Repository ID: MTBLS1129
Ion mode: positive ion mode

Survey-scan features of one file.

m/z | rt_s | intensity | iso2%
257.979 | 217 | 4.3e3 | -
646.576 | 218 | 6.4e3 | -
312.152 | 218 | 5.3e3 | -
646.320 | 218 | 4.7e3 | -
456.186 | 219 | 1.1e4 | -
736.398 | 219 | 9.9e3 | -
736.152 | 219 | 6.1e3 | -
788.931 | 219 | 1.0e4 | -
789.190 | 219 | 1.0e4 | -
788.678 | 219 | 6.6e3 | -
768.756 | 219 | 5.6e3 | -
724.391 | 219 | 5.0e3 | -
768.418 | 219 | 1.0e4 | -
921.901 | 219 | 9.0e3 | -
922.107 | 219 | 8.4e3 | -
768.254 | 219 | 7.2e3 | -
921.704 | 219 | 6.1e3 | -
669.039 | 219 | 5.9e3 | -
922.298 | 219 | 5.1e3 | -
234.203 | 219 | 4.9e3 | -
703.572 | 220 | 7.1e3 | -
231.907 | 220 | 6.3e3 | -
123.040 | 220 | 1.4e4 | -
177.953 | 220 | 5.1e3 | -
272.933 | 220 | 8.6e3 | -
884.682 | 221 | 2.0e4 | -
884.877 | 221 | 1.9e4 | -
884.476 | 221 | 1.7e4 | -
737.239 | 221 | 1.6e4 | -
688.045 | 221 | 1.2e4 | -
737.740 | 221 | 1.2e4 | -
737.063 | 221 | 6.9e3 | -
743.889 | 221 | 5.1e3 | -
737.400 | 221 | 2.1e4 | -
885.083 | 221 | 1.2e4 | -
884.282 | 221 | 6.9e3 | -
371.265 | 221 | 5.3e3 | -
743.725 | 221 | 5.2e3 | -
239.966 | 221 | 8.3e3 | -
378.174 | 221 | 4.4e3 | -
547.780 | 222 | 1.2e4 | -
416.351 | 222 | 7.4e3 | -
726.647 | 222 | 7.1e3 | -
236.999 | 222 | 5.6e3 | -
913.646 | 223 | 4.3e3 | -
814.838 | 224 | 4.8e3 | -
591.316 | 224 | 4.4e3 | -
814.641 | 224 | 4.3e3 | -
884.876 | 225 | 9.9e3 | -
885.075 | 225 | 8.4e3 | -
337.225 | 225 | 1.2e4 | -
255.944 | 225 | 1.4e4 | -
326.084 | 225 | 9.9e3 | -
780.548 | 226 | 5.8e3 | -
773.165 | 226 | 2.6e4 | -
773.416 | 226 | 2.6e4 | -
914.693 | 226 | 2.3e4 | -
772.915 | 226 | 1.4e4 | -
768.069 | 226 | 1.3e4 | -
922.084 | 226 | 8.1e3 | -
788.926 | 226 | 6.7e3 | -
946.504 | 226 | 6.2e3 | -
918.485 | 226 | 6.0e3 | -
626.326 | 226 | 5.4e3 | -
626.522 | 226 | 5.0e3 | -
653.212 | 226 | 4.9e3 | -
918.688 | 226 | 4.8e3 | -
922.281 | 226 | 4.8e3 | -
747.209 | 226 | 4.7e3 | -
747.411 | 226 | 4.3e3 | -
853.658 | 226 | 4.3e3 | -
761.581 | 226 | 2.3e4 | -
913.691 | 226 | 1.9e4 | -
921.684 | 226 | 1.2e4 | -
921.883 | 226 | 1.2e4 | -
921.481 | 226 | 9.4e3 | -
658.776 | 226 | 7.0e3 | -
658.630 | 226 | 6.5e3 | -
658.490 | 226 | 5.2e3 | -
765.577 | 226 | 5.1e3 | -
765.409 | 226 | 5.1e3 | -
767.901 | 226 | 5.1e3 | -
782.901 | 226 | 5.0e3 | -
653.358 | 226 | 4.7e3 | -
893.000 | 226 | 4.6e3 | -
853.457 | 226 | 4.5e3 | -
946.900 | 226 | 4.3e3 | -
653.073 | 226 | 4.2e3 | -
918.286 | 226 | 4.2e3 | -
768.241 | 227 | 1.3e4 | -
152.061 | 227 | 4.7e3 | -
385.146 | 228 | 1.8e4 | -
686.776 | 228 | 7.3e3 | -
572.481 | 228 | 5.7e3 | -
572.314 | 228 | 5.2e3 | -
126.990 | 228 | 4.6e3 | -
686.576 | 228 | 8.0e3 | -
686.974 | 228 | 5.7e3 | -
126.995 | 228 | 4.3e3 | -
505.722 | 228 | 9.4e3 | -
272.936 | 228 | 8.4e3 | -
204.174 | 229 | 5.7e3 | -
802.427 | 229 | 5.7e3 | -
782.565 | 229 | 4.9e3 | -
478.327 | 229 | 4.4e3 | -
409.118 | 230 | 1.9e4 | -
676.798 | 230 | 1.4e4 | -
844.454 | 230 | 1.1e4 | -
844.251 | 230 | 1.0e4 | -
844.049 | 230 | 8.7e3 | -
658.327 | 230 | 6.4e3 | -
387.137 | 230 | 2.7e4 | -
257.975 | 230 | 4.9e3 | -
758.567 | 230 | 2.2e4 | -
315.180 | 230 | 4.5e3 | -
398.762 | 230 | 7.9e3 | -
914.284 | 230 | 6.2e3 | -
844.702 | 231 | 7.5e3 | -
279.096 | 231 | 8.6e3 | -
828.737 | 231 | 4.5e3 | -
686.772 | 231 | 8.0e3 | -
686.976 | 231 | 6.3e3 | -
844.962 | 231 | 5.3e3 | -
858.468 | 231 | 4.6e3 | -
687.176 | 231 | 4.4e3 | -
399.768 | 232 | 5.7e3 | -
784.582 | 232 | 8.5e3 | -
218.151 | 232 | 5.8e3 | -
965.183 | 234 | 4.6e3 | -
724.391 | 234 | 1.1e4 | -
724.139 | 234 | 7.1e3 | -
733.883 | 234 | 4.3e3 | -
401.513 | 235 | 1.7e4 | -
423.133 | 235 | 1.7e4 | -
178.031 | 235 | 1.4e4 | -
150.036 | 235 | 1.3e4 | -
370.109 | 235 | 7.3e3 | -
310.088 | 235 | 6.5e3 | -
699.129 | 235 | 1.0e4 | -
699.377 | 235 | 8.0e3 | -
782.561 | 235 | 6.4e3 | -
655.356 | 235 | 5.3e3 | -
931.833 | 235 | 5.1e3 | -
761.585 | 236 | 7.3e3 | -
399.769 | 236 | 6.1e3 | -
655.558 | 236 | 4.6e3 | -
785.580 | 237 | 5.1e3 | -
782.564 | 237 | 6.1e3 | -
787.603 | 238 | 4.3e3 | -
177.951 | 238 | 4.5e3 | -
760.581 | 239 | 1.6e4 | -
714.373 | 241 | 1.1e4 | -
786.599 | 241 | 8.5e3 | -
318.877 | 241 | 1.3e4 | -
188.918 | 241 | 1.3e4 | -
231.907 | 241 | 8.3e3 | -
273.955 | 241 | 7.0e3 | -
319.193 | 241 | 6.9e3 | -
280.095 | 241 | 6.1e3 | -
414.336 | 243 | 2.1e4 | -
805.454 | 243 | 5.3e3 | -
805.193 | 243 | 4.6e3 | -
595.168 | 243 | 4.7e3 | -
594.966 | 243 | 4.3e3 | -
603.974 | 243 | 6.6e3 | -
602.984 | 244 | 5.0e3 | -
603.775 | 244 | 4.5e3 | -
604.176 | 244 | 4.4e3 | -
612.779 | 244 | 5.9e3 | -
612.981 | 244 | 4.6e3 | -
612.577 | 244 | 4.4e3 | -
620.593 | 244 | 5.6e3 | -
810.598 | 244 | 5.2e3 | -
237.002 | 244 | 5.2e3 | -
620.797 | 244 | 5.0e3 | -
621.582 | 245 | 6.6e3 | -
608.932 | 245 | 4.7e3 | -
761.157 | 245 | 4.3e3 | -
630.389 | 245 | 6.5e3 | -
629.400 | 245 | 6.1e3 | -
630.588 | 245 | 5.5e3 | -
629.597 | 245 | 4.7e3 | -
631.382 | 245 | 4.5e3 | -
630.190 | 245 | 4.3e3 | -
639.195 | 245 | 7.4e3 | -
638.204 | 245 | 6.5e3 | -
639.395 | 245 | 5.4e3 | -
638.995 | 245 | 4.4e3 | -
648.001 | 246 | 6.6e3 | -
648.199 | 246 | 6.2e3 | -
647.209 | 246 | 5.0e3 | -
805.237 | 246 | 7.8e3 | -
647.008 | 246 | 6.2e3 | -
657.005 | 246 | 5.8e3 | -
550.508 | 246 | 5.3e3 | -
804.510 | 246 | 4.3e3 | -
656.805 | 246 | 7.7e3 | -
427.265 | 246 | 7.5e3 | -
657.232 | 246 | 7.3e3 | -
655.818 | 246 | 6.8e3 | -
